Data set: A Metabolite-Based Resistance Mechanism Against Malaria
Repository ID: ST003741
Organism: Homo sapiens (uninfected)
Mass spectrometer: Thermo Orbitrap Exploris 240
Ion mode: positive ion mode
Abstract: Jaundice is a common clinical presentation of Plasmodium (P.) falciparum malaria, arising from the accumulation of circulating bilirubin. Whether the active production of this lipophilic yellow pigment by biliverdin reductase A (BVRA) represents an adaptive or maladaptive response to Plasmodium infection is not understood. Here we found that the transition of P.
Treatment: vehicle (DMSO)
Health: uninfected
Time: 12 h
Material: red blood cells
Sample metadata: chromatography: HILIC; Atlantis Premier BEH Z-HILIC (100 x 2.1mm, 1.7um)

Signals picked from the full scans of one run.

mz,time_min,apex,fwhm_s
480.3441,1.58,4.2e5,3
494.3235,1.58,3.4e5,3
697.1900,1.58,3.0e5,4
120.0476,1.58,3.0e5,4
301.1178,1.58,2.7e5,3
669.1788,1.58,2.4e5,10
391.1494,1.58,2.3e5,7
343.2951,1.58,2.3e5,3
168.1228,1.58,2.1e5,3
468.3440,1.58,2.1e5,4
77.2441,1.58,1.8e5,4
219.1740,1.58,1.7e5,5
316.2114,1.58,1.6e5,4
122.0962,1.58,1.6e5,7
508.3750,1.58,1.6e5,4
706.2187,1.58,1.4e5,12
468.3080,1.58,1.4e5,3
379.1494,1.58,1.4e5,5
200.0915,1.58,1.3e5,5
139.1228,1.58,1.2e5,4
526.4306,1.58,1.1e5,84
389.1338,1.58,1.0e5,4
655.2071,1.58,9.9e4,9
170.0809,1.58,9.4e4,4
166.0861,1.58,9.4e4,7
508.3392,1.58,9.2e4,3
154.0452,1.58,9.2e4,15
660.2125,1.58,8.4e4,9
512.4149,1.58,8.1e4,39
154.0432,1.58,7.6e4,5
152.0704,1.58,7.2e4,6
556.4413,1.58,7.1e4,35
631.1612,1.58,6.4e4,7
294.2271,1.58,6.3e4,13
420.3314,1.58,6.2e4,20
663.4519,1.58,6.1e4,8
584.4722,1.58,5.3e4,12
600.4663,1.58,4.9e4,9
439.3816,1.58,4.7e4,18
128.1432,1.60,2.3e5,5
518.3213,1.60,1.8e5,4
482.4044,1.60,1.3e5,162
632.1694,1.60,6.5e4,16
102.0911,1.60,5.2e4,7
101.0707,1.61,4.6e5,8
110.0711,1.61,3.6e5,6
184.9852,1.61,2.7e5,33
84.0806,1.61,2.5e5,71
86.0792,1.61,2.1e5,10
129.0656,1.61,2.1e5,10
103.0864,1.61,1.4e5,6
153.1133,1.61,1.1e5,12
156.0765,1.61,1.1e5,14
163.0976,1.61,1.0e5,11
122.0710,1.61,1.0e5,8
617.2047,1.61,8.5e4,17
664.1596,1.61,8.2e4,7
71.0602,1.61,7.2e4,10
168.0652,1.63,3.0e5,4
690.1085,1.63,1.2e5,21
674.1340,1.63,1.1e5,23
675.2122,1.63,9.4e4,18
720.2340,1.63,8.3e4,11
617.1453,1.63,7.9e4,19
682.1678,1.63,6.7e4,14
319.1217,1.63,6.5e4,4
616.1236,1.63,5.2e4,16
282.2788,1.63,4.9e4,5
722.1184,1.63,4.8e4,16
651.1445,1.64,2.6e5,42
293.1491,1.64,2.1e5,4
61.0476,1.64,2.0e5,8
616.2182,1.64,1.5e5,16
190.1434,1.64,8.1e4,4
306.1478,1.64,6.3e4,5
144.0653,1.64,6.1e4,18
298.2736,1.64,4.7e4,63
113.0707,1.66,3.1e5,7
194.1172,1.66,1.4e5,5
180.1380,1.66,6.4e4,5
124.0391,1.66,4.7e4,71
223.9880,1.66,4.6e4,32
150.0547,1.67,2.8e5,4
139.0500,1.67,2.6e5,5
334.2219,1.67,5.2e4,7
183.0760,1.69,6.0e4,5
223.1074,1.69,5.3e4,4
194.1172,1.72,1.5e5,10
614.4824,1.72,4.8e4,36
102.1275,1.74,3.0e5,7
132.1017,1.74,2.4e5,119
835.2857,1.74,1.4e5,6
76.0392,1.75,3.1e5,8
706.1447,1.75,5.0e4,20
98.0711,1.78,2.3e5,4
124.0867,1.78,8.8e4,6
113.0707,1.78,6.6e4,6
88.1119,1.78,5.3e4,8
81.0445,1.78,4.8e4,5
168.0597,1.78,4.7e4,3
783.2336,1.84,4.0e5,14
171.1489,1.84,2.7e5,15
212.0722,1.84,1.5e5,15
616.2090,1.84,1.3e5,7
168.0615,1.84,1.2e5,5
118.1224,1.84,1.0e5,7
168.0700,1.84,8.8e4,10
190.0472,1.84,6.2e4,14
200.0914,1.84,5.7e4,7
293.1492,1.86,2.1e5,6
85.0758,1.87,4.0e5,5
168.0690,1.87,5.8e4,16
266.1133,1.89,5.4e4,9
377.1339,1.89,4.7e4,12
184.0965,1.90,9.8e4,12
76.0392,1.94,3.1e5,10
176.0737,1.95,3.1e5,7
87.0915,1.95,2.7e5,4
131.0813,1.95,2.2e5,5
110.0711,1.95,1.7e5,4
113.0708,1.95,1.4e5,4
99.0551,1.95,1.3e5,4
140.0816,1.95,1.1e5,4
86.0792,1.95,1.1e5,5
103.0864,1.95,9.4e4,4
122.0711,1.95,6.7e4,4
156.0765,1.95,5.4e4,5
180.0808,1.97,4.2e5,9
194.1172,1.97,1.6e5,13
230.0954,1.97,7.0e4,9
76.0392,2.01,2.9e5,17
258.1697,2.01,1.9e5,7
98.0710,2.03,4.5e5,4
266.1384,2.03,1.2e5,9
616.2087,2.03,1.2e5,13
314.1805,2.03,9.4e4,11
83.0602,2.04,3.6e5,37
101.0707,2.04,2.2e5,6
184.9853,2.04,2.1e5,41
97.0758,2.04,1.5e5,26
87.0914,2.04,1.1e5,4
110.0711,2.04,1.1e5,5
131.0813,2.04,1.1e5,5
113.0707,2.04,9.8e4,6
129.0656,2.04,8.1e4,7
160.1078,2.04,7.8e4,7
103.0864,2.04,5.7e4,5
86.0792,2.04,5.6e4,5
81.0445,2.06,1.6e5,5
116.1068,2.06,6.2e4,10
95.0602,2.06,4.7e4,6
244.1540,2.09,2.1e5,11
353.0473,2.09,7.4e4,8
267.1450,2.12,5.5e4,12
68.4644,2.14,4.0e5,26
171.1489,2.14,2.6e5,26
692.1847,2.14,1.0e5,5
194.1172,2.15,1.7e5,10
274.1392,2.15,6.1e4,10
100.1119,2.17,1.4e5,32
616.2086,2.18,6.6e4,20
98.0711,2.23,3.7e5,4
124.0867,2.23,2.4e5,5
128.1180,2.28,2.6e5,9
87.0915,2.28,2.4e5,6
194.1172,2.28,1.5e5,4
152.0704,2.28,1.3e5,18
120.0653,2.28,9.8e4,8
112.0867,2.28,5.8e4,9
130.1588,2.29,2.4e5,32
347.1233,2.31,1.8e5,13
81.0445,2.31,8.9e4,11
101.0707,2.32,2.6e5,12
131.0813,2.32,2.5e5,4
281.1048,2.32,1.9e5,12
110.0711,2.32,1.9e5,7
103.0864,2.32,8.4e4,7
87.0551,2.32,7.0e4,7
348.1074,2.32,5.7e4,14
156.0765,2.32,5.6e4,8
242.1748,2.32,5.0e4,14
118.1225,2.34,2.7e5,6
136.0616,2.35,1.4e5,16
171.0843,2.37,1.8e5,7
185.9831,2.39,1.7e5,58
192.1591,2.40,6.7e4,16
98.0711,2.42,4.7e5,5
131.0813,2.42,2.7e5,3
124.0867,2.42,2.4e5,5
87.0915,2.42,2.0e5,6
110.0711,2.42,1.7e5,5
81.0445,2.42,1.2e5,6
86.0792,2.42,1.1e5,3
129.0657,2.42,1.0e5,6
113.0708,2.42,9.7e4,5
103.0864,2.42,9.2e4,7
156.0765,2.42,6.1e4,4
274.1393,2.45,4.7e4,14
90.0547,2.46,1.5e5,10
208.1329,2.48,1.2e5,16
182.1033,2.49,2.5e5,4
181.0829,2.49,1.4e5,4
200.0849,2.51,1.9e5,11
61.0476,2.51,1.9e5,36
176.9993,2.51,5.8e4,5
76.0392,2.54,2.8e5,7
196.9834,2.54,8.0e4,8
182.1033,2.56,4.9e5,7
181.0830,2.56,4.1e5,5
181.0094,2.56,7.5e4,21
138.0426,2.57,4.6e5,5
171.1489,2.57,2.6e5,7
160.0309,2.57,1.7e5,16
81.0168,2.59,1.2e5,34
162.1294,2.59,8.2e4,9
83.0602,2.60,4.9e5,6
101.0707,2.60,3.3e5,5
131.0814,2.60,2.5e5,5
110.0711,2.60,1.9e5,4
113.0708,2.60,1.7e5,5
140.0816,2.60,1.5e5,4
87.0915,2.60,1.4e5,4
99.0551,2.60,1.3e5,4
311.0398,2.60,8.9e4,17
355.0630,2.62,3.8e5,13
137.0518,2.62,7.2e4,10
137.0530,2.62,7.1e4,12
274.9267,2.62,4.7e4,13
137.0671,2.62,4.7e4,6
752.2140,2.63,4.2e5,14
137.0491,2.63,2.7e5,10
258.9527,2.63,8.9e4,13
101.0708,2.66,2.5e5,4
61.0476,2.66,1.9e5,10
265.1180,2.66,9.1e4,16
356.0666,2.66,9.0e4,12
375.0090,2.66,5.3e4,12
98.0711,2.68,4.9e5,4
138.0426,2.68,4.7e5,6
251.1388,2.68,3.5e5,13
274.0874,2.68,1.9e5,12
113.0708,2.68,1.3e5,3
194.1173,2.68,1.3e5,27
87.0915,2.68,9.2e4,3
160.0246,2.68,5.8e4,16
307.1220,2.68,5.4e4,15
83.0602,2.69,4.8e5,29
124.0868,2.69,4.7e5,3
76.0392,2.69,3.0e5,12
131.0814,2.69,2.9e5,3
110.0711,2.69,2.3e5,4
129.0658,2.69,1.8e5,4
126.1025,2.69,1.2e5,5
140.0817,2.69,1.2e5,5
99.0551,2.69,1.1e5,4
103.0864,2.69,1.1e5,4
112.0868,2.69,7.3e4,4
122.0711,2.69,6.3e4,5
156.0766,2.69,6.2e4,6
95.0602,2.69,4.8e4,4
158.1537,2.71,1.1e5,21
137.0502,2.71,1.1e5,9
195.0987,2.71,6.5e4,17
118.0609,2.71,5.4e4,15
231.0836,2.71,5.0e4,19
276.1009,2.73,3.8e5,14
302.1958,2.73,4.8e4,17
184.9853,2.76,1.8e5,7
94.0649,2.79,4.3e5,13
226.1006,2.79,2.0e5,15
337.1325,2.79,2.0e5,16
172.1330,2.79,1.9e5,47
131.0813,2.79,6.3e4,4
88.0755,2.85,1.5e5,198
131.0813,2.86,4.6e5,3
87.0915,2.86,4.0e5,4
124.0867,2.86,3.7e5,3
111.0915,2.86,3.5e5,35
110.0711,2.86,2.8e5,4
126.1024,2.86,2.6e5,5
86.0792,2.86,2.3e5,7
81.0445,2.86,1.7e5,6
103.0864,2.86,1.4e5,5
113.0708,2.86,1.1e5,4
140.0817,2.86,1.0e5,4
99.0551,2.86,9.9e4,4
156.0765,2.86,8.3e4,4
87.0551,2.86,7.4e4,4
122.0711,2.86,6.7e4,4
192.1050,2.86,5.0e4,17
130.1589,2.88,2.3e5,24
163.1228,2.88,1.6e5,18
651.1447,2.88,1.2e5,14
195.1224,2.90,3.7e5,78
118.0861,2.90,2.1e5,104
104.1068,2.90,1.2e5,4
144.1017,2.90,6.2e4,4
375.3212,2.90,5.4e4,49
654.1313,2.90,4.8e4,32
248.1413,2.96,7.8e4,5
200.0850,2.97,3.1e5,12
124.0867,2.99,3.3e5,4
81.0446,2.99,2.2e5,4
113.0708,2.99,1.6e5,4
110.0711,2.99,1.5e5,4
247.1348,2.99,1.5e5,6
99.0551,2.99,1.3e5,4
167.0925,2.99,7.1e4,20
214.1184,2.99,5.2e4,12
130.1588,3.02,2.5e5,16
194.1173,3.02,1.2e5,5
124.0867,3.05,3.1e5,3
171.1490,3.05,2.9e5,67
128.1180,3.05,2.7e5,10
305.1968,3.05,2.7e5,17
248.1413,3.05,1.9e5,10
81.0446,3.05,1.6e5,3
86.0792,3.05,1.3e5,6
862.3119,3.05,1.3e5,13
60.0806,3.05,9.1e4,9
261.1230,3.05,7.2e4,17
61.7863,3.05,5.7e4,17
156.0766,3.05,5.6e4,11
170.0598,3.05,5.4e4,12
131.0813,3.07,2.7e5,7
87.0915,3.07,2.6e5,3
61.0476,3.07,1.9e5,24
129.0657,3.07,1.6e5,4
126.1024,3.07,1.4e5,8
140.0816,3.07,9.0e4,7
99.0551,3.07,9.0e4,8
153.1133,3.07,7.6e4,10
115.0864,3.07,7.6e4,20
87.0551,3.07,6.1e4,4
270.1291,3.07,5.3e4,17
247.1359,3.08,1.9e5,15
493.2802,3.08,1.4e5,11
189.0737,3.10,3.0e5,18
249.1509,3.10,2.4e5,18
247.1522,3.10,2.0e5,15
285.0996,3.10,1.8e5,16
306.2002,3.10,4.7e4,17
245.1282,3.11,3.8e5,17
201.1384,3.11,3.1e5,13
269.1257,3.11,2.7e5,17
247.1372,3.11,2.1e5,7
184.9853,3.11,2.0e5,24
84.0806,3.11,1.9e5,35
240.1017,3.11,8.0e4,19
291.1335,3.11,7.2e4,17
700.1369,3.11,5.4e4,34
104.0704,3.11,5.0e4,84
174.1308,3.11,4.8e4,255
87.0915,3.14,2.3e5,4
61.0400,3.14,1.2e5,4
285.1206,3.14,1.1e5,27
126.1024,3.14,8.5e4,5
103.0864,3.14,7.6e4,6
377.2180,3.14,7.3e4,7
276.1801,3.16,1.7e5,19
291.1811,3.16,8.5e4,17
248.1412,3.17,1.5e5,6
137.0456,3.19,1.1e5,15
360.2025,3.19,7.6e4,8
301.0945,3.20,5.6e4,30
130.1588,3.22,2.6e5,12
194.1173,3.22,1.4e5,14
102.1275,3.22,1.3e5,82
174.1486,3.22,7.9e4,20
195.1225,3.25,3.5e5,7
218.1272,3.25,6.1e4,9
76.0392,3.27,3.0e5,13
218.1311,3.27,2.9e5,8
218.1300,3.27,1.2e5,19
69.0446,3.27,5.5e4,29
83.0602,3.28,3.5e5,14
98.0711,3.28,3.2e5,6
190.1071,3.28,2.8e5,9
184.9853,3.28,2.3e5,16
195.1225,3.31,3.3e5,13
194.1173,3.31,1.5e5,7
219.1357,3.31,1.4e5,17
185.1282,3.31,7.5e4,23
111.0915,3.33,2.5e5,5
131.0814,3.33,2.3e5,7
61.0476,3.33,2.0e5,23
110.0711,3.33,1.7e5,6
87.0915,3.33,1.2e5,5
103.0864,3.33,8.9e4,6
140.0817,3.33,6.4e4,10
156.0766,3.33,5.1e4,5
122.0711,3.33,5.0e4,6
218.1322,3.34,2.7e5,8
218.1319,3.36,2.5e5,12
90.0548,3.36,1.7e5,55
218.1474,3.36,1.1e5,19
83.0602,3.37,3.3e5,6
124.0867,3.37,3.3e5,4
218.1439,3.37,3.2e5,6
60.0807,3.37,2.8e5,13
